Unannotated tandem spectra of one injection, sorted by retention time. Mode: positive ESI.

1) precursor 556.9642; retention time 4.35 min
WEAK, below 25%: [84.0791, 86.0946, 103.0508, 121.0801, 136.0715, 152.1398, 167.1142, 183.1055, 187.1409, 197.1215, 199.1756, 200.1341, 215.1318, 217.1283, 219.1269, 226.1145, 227.1687, 234.1631, 244.1224, 245.1243, 261.1517, 262.1547, 263.0952, 274.0946, 333.0521, 345.1323, 354.1685, 376.1705, 391.1901, 402.1854, 473.2243, 474.2261, 504.2703]
STRONG, above 25% of base peak: [120.0771, 129.0984, 233.1567]

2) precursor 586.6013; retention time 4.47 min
WEAK, below 25%: [84.0795, 104.0512, 129.0618, 132.0762, 144.1168, 160.0890, 170.0545, 171.0588, 171.1068, 187.1395, 188.0966, 215.1331, 216.0917, 219.0773, 240.1280, 256.0978, 261.0794, 273.1261, 284.0962, 301.1188, 324.1421, 325.1224, 343.1486, 362.0931, 376.1135, 400.1034, 417.1289, 455.2295]
STRONG, above 25% of base peak: [86.0945, 110.0679, 129.0997, 130.0599, 143.1141, 156.0716, 159.0869, 342.1462]

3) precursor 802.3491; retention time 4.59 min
WEAK, below 25%: [70.0647, 110.0687, 129.0976, 130.0618, 136.0709, 160.0930, 170.0524, 173.0882, 223.1488, 224.1466, 227.0944, 231.0909, 235.1116, 239.0973, 251.1433, 329.1385, 337.1503, 348.1430, 348.1898, 367.1582, 400.1748, 417.2022, 451.2372, 479.2334, 480.2291, 586.2463]
STRONG, above 25% of base peak: [155.0781, 159.0885, 336.1475, 366.1505]

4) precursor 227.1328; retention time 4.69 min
WEAK, below 25%: [68.9971, 114.0519, 129.0626, 158.0658]
STRONG, above 25% of base peak: [97.0266, 157.0561]

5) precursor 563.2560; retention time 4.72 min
WEAK, below 25%: [120.0772, 129.0620, 131.0670, 132.0773, 136.0716, 160.0919, 171.0725, 187.1406, 215.1338, 219.0715, 221.0974, 221.1184, 231.0544, 239.1067, 240.1288, 247.1225, 256.1028, 258.0936, 273.1250, 314.1246, 324.1413, 386.1708, 400.1051, 437.2217, 461.1923]
STRONG, above 25% of base peak: [86.0946, 110.0683, 129.0988, 130.0618, 159.0867, 165.0517, 182.0755, 199.1754, 216.0922, 227.1690, 275.1191]

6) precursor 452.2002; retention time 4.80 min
WEAK, below 25%: [120.0082, 122.0236, 173.0550, 189.0854, 191.1015, 197.0910, 203.1017, 205.1164, 216.1046, 217.1166, 221.0574, 223.0719, 225.1215, 229.1160, 235.0730, 242.1241, 243.1316, 244.1354, 245.1465, 247.0721, 257.1837, 268.1713, 275.1036, 284.1704, 286.1815, 287.1868, 289.1353, 303.1891, 313.1713, 318.1533, 331.1815, 406.1950]
STRONG, above 25% of base peak: [215.1009, 267.1675, 285.1779, 317.1494]

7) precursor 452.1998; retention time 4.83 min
WEAK, below 25%: [120.0086, 122.0240, 173.0539, 189.0857, 191.1017, 197.0911, 203.1013, 205.1163, 216.1046, 217.1179, 221.0582, 223.0730, 225.1213, 229.1161, 235.0734, 242.1243, 243.1310, 244.1346, 245.1496, 247.0699, 268.1703, 275.1039, 276.1070, 286.1812, 287.1887, 289.1354, 303.1903, 313.1727, 318.1501, 319.1468, 331.1824, 406.1961]
STRONG, above 25% of base peak: [215.1016, 267.1681, 285.1779, 317.1492]

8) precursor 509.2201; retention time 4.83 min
WEAK, below 25%: [76.0195, 85.0392, 92.0181, 113.0310, 116.0128, 130.0463, 131.0412, 144.0077, 178.0307, 180.0469, 215.1020, 221.0574, 223.0734, 225.1179, 235.0727, 242.1278, 243.1335, 247.0781, 267.1685, 275.1042, 276.1075, 283.1590, 284.1694, 286.1808, 313.1703, 317.1480, 318.1518, 319.1512, 331.1805, 363.1454, 463.2159]
STRONG, above 25% of base peak: [162.0168, 177.0286, 179.0432, 285.1788]

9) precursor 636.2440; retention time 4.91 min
WEAK, below 25%: [130.0470, 145.0578, 162.0179, 178.0295, 180.0488, 231.0381, 241.1159, 245.0521, 265.1541, 285.1754, 288.0599, 289.0462, 301.1729, 306.0664, 309.0863, 315.1333, 317.1483, 318.1512, 341.1511, 361.1378, 363.1498, 375.1518, 404.1800, 507.2056, 508.2092, 517.2217, 562.2159, 563.2104]
STRONG, above 25% of base peak: [177.0279, 179.0438, 233.0540, 283.1622, 284.1664, 308.0833, 561.2128, 636.2448]

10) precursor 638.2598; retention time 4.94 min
WEAK, below 25%: [130.0462, 131.0420, 149.0336, 162.0173, 178.0312, 180.0446, 181.0406, 231.0370, 233.0528, 243.1320, 267.1664, 275.1024, 283.1621, 284.1650, 286.1816, 288.0577, 306.0682, 307.0740, 309.0868, 317.1491, 318.1543, 343.1642, 363.1532, 463.2150, 517.2265, 518.2316, 563.2309, 592.2560, 593.2571, 594.2565, 636.2429, 638.2590]
STRONG, above 25% of base peak: [177.0283, 179.0438, 285.1776, 308.0830]

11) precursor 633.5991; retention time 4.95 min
WEAK, below 25%: [86.0950, 101.0677, 120.0763, 129.0971, 130.0457, 131.0406, 145.0554, 162.0180, 205.0596, 231.0354, 233.0487, 239.1477, 243.1331, 245.0501, 247.0714, 283.1631, 285.1801, 288.0582, 291.0617, 306.0676, 307.0756, 317.1580, 361.1377, 363.1587, 463.2095, 517.2355, 561.2060, 563.2339, 592.2620]
STRONG, above 25% of base peak: [177.0275, 179.0434, 308.0835]

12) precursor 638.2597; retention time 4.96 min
WEAK, below 25%: [84.0433, 130.0453, 131.0438, 149.0367, 162.0172, 205.0578, 215.1053, 231.0378, 233.0518, 235.0488, 243.1289, 245.0557, 275.1091, 283.1630, 286.1830, 288.0559, 289.0609, 306.0693, 309.0853, 310.0787, 317.1509, 563.2396, 592.2537, 593.2599]
STRONG, above 25% of base peak: [177.0271, 179.0443, 285.1779, 308.0834]

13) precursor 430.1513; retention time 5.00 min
WEAK, below 25%: [129.0991, 138.0242, 156.0423, 192.0594, 220.0607, 233.0853, 237.0833, 237.1160, 250.1101, 278.1124, 295.1390]
STRONG, above 25% of base peak: [137.0197, 141.0988, 194.0761, 211.1021, 276.1241, 277.1120, 294.1367, 430.1508]

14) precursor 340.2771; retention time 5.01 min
WEAK, below 25%: [97.0969, 115.1289, 140.1405, 182.1476, 200.1558]
STRONG, above 25% of base peak: [114.1250, 340.2770]

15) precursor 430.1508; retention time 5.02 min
WEAK, below 25%: [101.0688, 101.1054, 138.0230, 140.1149, 141.0986, 142.1014, 158.1244, 192.0603, 193.0629, 195.0788, 211.1021, 212.1042, 220.0548, 232.1018, 233.0865, 237.0789, 237.1190, 249.0797, 250.1105, 259.1011, 276.1270, 278.1138, 295.1422]
STRONG, above 25% of base peak: [137.0199, 194.0762, 277.1115, 294.1375, 430.1500]

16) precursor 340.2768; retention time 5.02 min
WEAK, below 25%: [97.0996, 115.1294, 140.1383, 167.1366, 168.1351, 186.1435, 200.1611, 212.1541]
STRONG, above 25% of base peak: [114.1250, 340.2764]

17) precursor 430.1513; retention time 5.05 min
WEAK, below 25%: [101.0686, 101.1056, 138.0237, 140.1147, 141.0986, 158.1242, 192.0600, 193.0618, 195.0784, 211.1024, 212.1053, 220.0557, 232.1028, 233.0860, 237.0812, 237.1179, 249.0815, 250.1118, 276.1273, 278.1149, 295.1410]
STRONG, above 25% of base peak: [137.0197, 194.0761, 277.1116, 294.1377, 430.1511]

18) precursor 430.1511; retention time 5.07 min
WEAK, below 25%: [101.0693, 101.1058, 138.0231, 140.1145, 141.0987, 142.1006, 158.1251, 192.0602, 193.0586, 195.0800, 211.1022, 220.0551, 232.1022, 233.0882, 237.0816, 237.1188, 249.0804, 250.1104, 276.1277, 278.1153, 295.1406, 430.1508]
STRONG, above 25% of base peak: [137.0196, 194.0759, 277.1115, 294.1374]

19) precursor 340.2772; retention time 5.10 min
WEAK, below 25%: [97.0989, 115.1279, 128.1392, 140.1392, 182.1469, 200.1594, 322.2653]
STRONG, above 25% of base peak: [114.1252, 340.2771]

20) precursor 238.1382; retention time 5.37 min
WEAK, below 25%: [107.0709, 108.0797, 109.0644, 119.0838, 121.0845, 137.0926, 137.1108, 138.0923, 148.0723, 149.0589, 149.0806, 150.1262, 179.1205, 238.1374]
STRONG, above 25% of base peak: [136.1092, 178.1177]

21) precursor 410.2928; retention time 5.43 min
WEAK, below 25%: [93.0686, 95.0845, 115.0688, 139.1080, 195.0668, 196.1079, 211.1589, 233.2204, 251.2318, 279.2292, 324.1897, 375.2054, 393.2858]
STRONG, above 25% of base peak: [114.0632, 210.1545, 392.2808, 410.2918]

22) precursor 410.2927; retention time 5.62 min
WEAK, below 25%: [115.0658, 392.2867, 393.2797]
STRONG, above 25% of base peak: [114.0642, 410.2924]

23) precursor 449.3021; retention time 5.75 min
WEAK, below 25%: [109.0731, 110.0754, 124.0870, 125.0697, 126.0990, 154.0837, 171.0928, 180.1122, 197.1329, 224.0997, 242.1231, 368.3088, 386.3085, 388.3240, 389.3271, 405.3398]
STRONG, above 25% of base peak: [153.0616, 170.0876, 241.1227, 432.3124, 433.3170, 449.3025]

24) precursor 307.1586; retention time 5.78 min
WEAK, below 25%: [109.0257, 114.1250, 138.0216, 164.0683, 171.1456, 192.0596, 307.1579]
STRONG, above 25% of base peak: [137.0202]

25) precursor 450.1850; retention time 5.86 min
WEAK, below 25%: [196.0370, 220.0372, 234.0532, 240.0266, 241.0293, 244.1116, 257.1358, 267.0453, 268.0450, 272.1043, 273.0908, 281.0617, 291.1172, 292.0936, 293.0609, 308.1236, 316.1292, 318.1074, 337.1237, 344.1244, 361.1262, 363.1371, 364.1340, 372.1201, 388.1852, 390.1292, 409.1406, 410.1403, 432.1775]
STRONG, above 25% of base peak: [266.0416, 280.0577, 290.1147, 292.0574, 336.1190, 362.1339, 408.1387]

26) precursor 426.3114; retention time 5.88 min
WEAK, below 25%: [82.0630, 129.0710, 362.3186, 410.2274]
STRONG, above 25% of base peak: [128.0663, 147.9985]

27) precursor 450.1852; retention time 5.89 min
WEAK, below 25%: [194.0221, 220.0370, 240.0268, 244.1104, 248.0690, 267.0433, 268.0380, 272.1042, 273.0900, 281.0605, 291.1172, 292.0916, 293.0629, 294.0598, 306.0732, 316.1299, 317.1373, 318.1111, 320.0851, 337.1200, 344.1233, 345.1317, 361.1260, 363.1373, 364.1346, 372.1196, 388.1858, 390.1274, 409.1444]
STRONG, above 25% of base peak: [266.0410, 280.0573, 290.1152, 292.0571, 336.1193, 362.1336, 408.1390]

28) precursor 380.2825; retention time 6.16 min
WEAK, below 25%: [96.0664, 110.0767, 125.0654, 135.0531, 171.0900, 334.2762, 337.2953]
STRONG, above 25% of base peak: [109.0737, 126.0995, 153.0623, 170.0875, 336.2943, 380.2823]

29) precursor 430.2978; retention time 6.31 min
WEAK, below 25%: [96.0654, 109.0728, 124.0856, 127.1042, 137.0434, 153.0631, 154.0635, 170.0889, 371.2071, 384.2866, 386.1738, 387.3053]
STRONG, above 25% of base peak: [126.0991, 386.3076, 430.2979]

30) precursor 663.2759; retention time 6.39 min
WEAK, below 25%: [98.9827, 149.1243, 211.0312, 229.0406]
STRONG, above 25% of base peak: [155.0061, 337.2660, 338.2706]

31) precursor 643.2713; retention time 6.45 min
WEAK, below 25%: [119.0828, 203.0494, 265.0064, 284.0177, 361.2683, 362.2692, 643.2714]
STRONG, above 25% of base peak: [283.0132]

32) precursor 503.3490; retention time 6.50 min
WEAK, below 25%: [109.0740, 124.0835, 126.0991, 153.0614, 168.1103, 171.0915, 180.1095, 194.0880, 197.1350, 224.0976, 242.1263, 292.2588, 459.3602, 485.3416]
STRONG, above 25% of base peak: [170.0877, 241.1240, 503.3496]

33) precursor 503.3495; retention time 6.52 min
WEAK, below 25%: [95.0589, 109.0736, 124.0845, 126.1004, 135.0511, 153.0613, 162.0988, 168.1090, 171.0902, 179.1259, 180.1079, 194.0892, 198.1369, 212.1022, 224.0981, 242.1272, 263.2319, 459.3587, 460.3615]
STRONG, above 25% of base peak: [170.0881, 197.1342, 241.1240, 503.3492]

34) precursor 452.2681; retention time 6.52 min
WEAK, below 25%: [95.0840, 107.0830, 121.0977, 135.1138, 155.0040, 173.0178, 216.0563, 237.2188, 280.2571, 281.2624, 312.2558, 313.2551]
STRONG, above 25% of base peak: [311.2510]

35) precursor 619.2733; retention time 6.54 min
WEAK, below 25%: [91.0525, 93.0671, 95.0843, 98.9818, 105.0671, 107.0825, 117.0661, 119.0831, 121.0975, 129.0521, 131.0809, 133.0986, 145.0962, 147.1126, 155.0066, 157.0976, 159.1115, 171.1113, 173.0166, 175.1447, 185.1282, 189.1595, 203.1750, 245.2216, 261.0295, 269.2204, 287.2311, 335.0672, 362.2689, 393.9591, 455.9743, 475.9814, 477.9798, 539.9940, 558.0008]
STRONG, above 25% of base peak: [361.2658]

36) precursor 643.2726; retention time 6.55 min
WEAK, below 25%: [79.0537, 91.0520, 105.0653, 119.0839, 120.9629, 121.0975, 133.0944, 147.1126, 149.0920, 176.9873, 195.0019, 203.0480, 203.1774, 265.0023, 266.0052, 269.2180, 284.0187, 285.0156, 357.0499, 361.2666, 362.2691, 363.2776, 383.2492, 401.2587, 402.2597, 464.2159, 465.2186, 481.2209, 482.2245, 497.1900, 625.2615, 626.2643]
STRONG, above 25% of base peak: [283.0119, 463.2123, 643.2714]

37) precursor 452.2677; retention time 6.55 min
WEAK, below 25%: [81.0681, 86.0872, 121.0985, 155.0029, 173.0193, 184.0679, 280.2588, 281.2632, 312.2542]
STRONG, above 25% of base peak: [311.2507]

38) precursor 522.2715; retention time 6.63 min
WEAK, below 25%: [81.0699, 88.0380, 95.0839, 98.9822, 106.0466, 109.0978, 121.0979, 123.1144, 135.1134, 155.0072, 161.1278, 173.0171, 184.0689, 245.2201, 263.2311, 264.2339, 339.2712, 350.2630, 351.2691]
STRONG, above 25% of base peak: [337.2668, 338.2706]

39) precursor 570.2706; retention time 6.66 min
WEAK, below 25%: [88.0382, 91.0530, 93.0688, 95.0839, 105.0673, 106.0465, 107.0839, 117.0661, 119.0827, 129.0666, 131.0817, 133.0994, 143.0816, 145.0973, 147.1136, 155.0063, 157.0976, 159.1100, 161.1275, 169.0972, 171.1134, 173.1286, 175.1453, 183.1115, 185.1289, 213.1591, 293.2205, 311.2299, 398.2625, 463.2135, 481.2213, 568.2512]
STRONG, above 25% of base peak: [98.9819, 173.0172, 385.2657, 386.2685]

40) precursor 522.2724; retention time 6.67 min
WEAK, below 25%: [86.0951, 98.9816, 109.0947, 120.9617, 124.9993, 145.0980, 155.0071, 157.0961, 161.1275, 164.0033, 173.0159, 185.0740, 194.0612, 196.0786, 217.0544, 263.2354, 337.2673, 338.2701, 350.2678, 361.2652, 383.2534, 384.2495, 385.2658, 481.2247, 482.2226, 520.3285]
STRONG, above 25% of base peak: [184.0684]

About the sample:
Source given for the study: food metagenome
Instrument: maXis
Method: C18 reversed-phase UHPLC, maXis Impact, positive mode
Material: turkey
Extract: ethanol
Study: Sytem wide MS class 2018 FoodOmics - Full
